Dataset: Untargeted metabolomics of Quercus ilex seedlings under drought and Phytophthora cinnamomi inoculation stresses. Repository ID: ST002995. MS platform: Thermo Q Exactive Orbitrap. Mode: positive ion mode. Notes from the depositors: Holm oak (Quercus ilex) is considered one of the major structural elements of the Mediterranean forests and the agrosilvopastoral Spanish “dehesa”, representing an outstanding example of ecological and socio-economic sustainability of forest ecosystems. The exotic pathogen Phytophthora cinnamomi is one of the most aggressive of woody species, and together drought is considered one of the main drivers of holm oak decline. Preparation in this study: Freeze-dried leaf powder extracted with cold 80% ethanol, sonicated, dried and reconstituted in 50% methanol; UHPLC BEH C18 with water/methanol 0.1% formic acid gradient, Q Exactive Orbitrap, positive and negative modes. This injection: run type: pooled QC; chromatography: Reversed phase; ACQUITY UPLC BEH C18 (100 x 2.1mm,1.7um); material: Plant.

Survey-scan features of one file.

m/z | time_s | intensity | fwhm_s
351.2498 | 630 | 2.0e6 | 5
377.3255 | 630 | 1.6e6 | 4
703.3866 | 630 | 1.5e6 | 2
151.0962 | 630 | 1.3e6 | 3
487.3597 | 630 | 9.5e6 | 4
531.3859 | 630 | 4.9e6 | 4
575.4120 | 630 | 2.8e6 | 5
544.3365 | 630 | 2.7e6 | 2
526.4305 | 630 | 2.0e6 | 4
277.2134 | 630 | 3.3e6 | 2
619.4382 | 630 | 1.5e6 | 5
90.9765 | 631 | 9.4e6 | 55
326.2451 | 631 | 2.1e6 | 3
104.1068 | 631 | 1.1e7 | 2
377.2656 | 631 | 7.9e6 | 2
496.3389 | 631 | 7.3e6 | 2
518.3208 | 631 | 4.8e6 | 2
267.6466 | 631 | 3.2e6 | 2
497.3595 | 631 | 3.0e6 | 2
349.2707 | 631 | 6.5e6 | 2
327.2887 | 631 | 1.5e6 | 2
306.2190 | 632 | 1.7e6 | 3
454.2920 | 632 | 1.4e6 | 2
352.2154 | 632 | 3.3e6 | 2
616.5268 | 632 | 2.0e6 | 2
335.2915 | 632 | 1.4e6 | 2
399.2411 | 632 | 9.0e6 | 2
353.2447 | 632 | 8.1e6 | 3
315.2890 | 632 | 5.3e6 | 2
405.2581 | 632 | 4.8e6 | 2
265.2522 | 632 | 4.0e6 | 2
604.5266 | 632 | 3.0e6 | 2
651.5525 | 632 | 2.7e6 | 2
325.2345 | 632 | 1.8e6 | 2
332.3154 | 632 | 1.4e6 | 2
439.3564 | 633 | 1.0e7 | 2
501.3543 | 633 | 5.1e6 | 3
360.3466 | 633 | 2.1e6 | 2
383.3261 | 633 | 1.7e6 | 2
615.4222 | 633 | 1.6e6 | 3
441.3722 | 633 | 8.9e6 | 2
423.3613 | 633 | 2.3e6 | 2
541.3340 | 634 | 5.7e6 | 2
467.3490 | 634 | 1.3e6 | 2
337.3068 | 634 | 8.5e6 | 2
441.2817 | 634 | 2.0e6 | 5
515.3182 | 634 | 3.5e6 | 2
339.2501 | 634 | 2.3e6 | 2
323.1953 | 635 | 1.3e7 | 2
256.2631 | 635 | 1.1e7 | 2
363.1836 | 635 | 4.2e6 | 2
301.2008 | 635 | 3.8e6 | 2
333.1505 | 635 | 2.0e6 | 2
385.1656 | 635 | 1.7e6 | 2
391.1825 | 635 | 1.6e6 | 2
505.2529 | 635 | 1.5e6 | 3
104.1068 | 635 | 6.6e6 | 2
522.3546 | 635 | 3.6e6 | 2
301.2134 | 635 | 2.7e6 | 2
544.3365 | 635 | 2.4e6 | 2
280.6544 | 635 | 2.0e6 | 2
279.2315 | 635 | 1.9e6 | 3
393.2394 | 635 | 1.8e6 | 2
365.2656 | 636 | 1.8e6 | 2
501.3543 | 636 | 1.8e6 | 2
497.3594 | 636 | 3.0e6 | 3
125.9860 | 637 | 9.7e6 | 95
328.2606 | 637 | 8.6e6 | 4
306.2786 | 637 | 2.4e6 | 2
351.2499 | 637 | 2.3e6 | 2
322.2712 | 637 | 2.3e6 | 2
439.3563 | 638 | 1.1e7 | 3
479.3488 | 638 | 8.9e6 | 4
74.0962 | 638 | 8.3e6 | 14
541.3348 | 638 | 4.7e6 | 2
191.1790 | 638 | 3.2e6 | 4
501.3306 | 638 | 1.5e6 | 3
207.1740 | 638 | 2.8e6 | 3
340.2153 | 639 | 9.7e6 | 2
294.2189 | 639 | 4.8e6 | 2
511.5189 | 639 | 2.3e6 | 2
162.9913 | 640 | 2.4e6 | 15
736.6204 | 640 | 1.3e6 | 2
441.3722 | 640 | 8.7e6 | 2
423.3614 | 640 | 6.5e6 | 2
543.3348 | 640 | 6.0e6 | 2
376.3178 | 640 | 4.3e6 | 2
457.3667 | 640 | 2.6e6 | 2
497.3386 | 640 | 1.5e6 | 2
458.3981 | 640 | 1.5e6 | 2
549.3521 | 640 | 1.4e6 | 2
140.0679 | 640 | 1.4e6 | 13
325.2709 | 641 | 4.7e6 | 4
134.9962 | 641 | 1.2e7 | 206
353.2656 | 641 | 6.2e6 | 2
501.3752 | 641 | 3.2e6 | 4
152.9468 | 641 | 2.1e6 | 32
545.4013 | 641 | 2.1e6 | 4
90.9764 | 642 | 1.2e7 | 10
369.2968 | 642 | 1.1e7 | 3
